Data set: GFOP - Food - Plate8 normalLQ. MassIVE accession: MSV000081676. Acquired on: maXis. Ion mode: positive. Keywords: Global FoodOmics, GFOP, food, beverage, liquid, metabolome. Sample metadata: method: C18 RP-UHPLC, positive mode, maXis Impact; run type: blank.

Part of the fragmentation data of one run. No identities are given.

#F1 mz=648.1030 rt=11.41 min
M/Z | abundance
646.7162 | 439
647.4279 | 2246
647.7577 | 3040
648.0045 | 602
648.1036 | 6997
648.4410 | 10000

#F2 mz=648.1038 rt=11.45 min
M/Z | abundance
632.0916 | 561
648.1050 | 10000

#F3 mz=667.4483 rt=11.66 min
M/Z | abundance
651.4379 | 753
667.4506 | 10000

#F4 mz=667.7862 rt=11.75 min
M/Z | abundance
666.7658 | 2220
667.1067 | 2308
667.4574 | 7842
667.7872 | 10000
668.1257 | 4575

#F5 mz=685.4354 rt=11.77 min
M/Z | abundance
683.4310 | 234
685.4365 | 10000

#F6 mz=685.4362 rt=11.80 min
M/Z | abundance
685.2484 | 60
685.4351 | 10000

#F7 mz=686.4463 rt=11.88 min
M/Z | abundance
417.2447 | 393
533.3321 | 402
670.7919 | 415
671.4556 | 389
683.4423 | 473
686.4478 | 10000

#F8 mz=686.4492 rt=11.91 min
M/Z | abundance
417.2402 | 356
670.7946 | 501
671.4503 | 424
683.4268 | 344
686.4493 | 10000

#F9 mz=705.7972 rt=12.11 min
M/Z | abundance
394.2306 | 536
690.1307 | 580
690.4612 | 873
705.7980 | 10000

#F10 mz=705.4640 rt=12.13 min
M/Z | abundance
356.2199 | 420
690.1274 | 594
690.4620 | 507
690.8026 | 889
705.4645 | 10000

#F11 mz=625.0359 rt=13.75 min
M/Z | abundance
393.9702 | 205
475.9929 | 204
477.9891 | 384
540.0060 | 1027
558.0162 | 371
622.0289 | 10000
623.0314 | 1807

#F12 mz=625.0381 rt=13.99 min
M/Z | abundance
475.9945 | 205
477.9887 | 354
540.0063 | 1005
558.0168 | 318
622.0289 | 10000
623.0317 | 1748
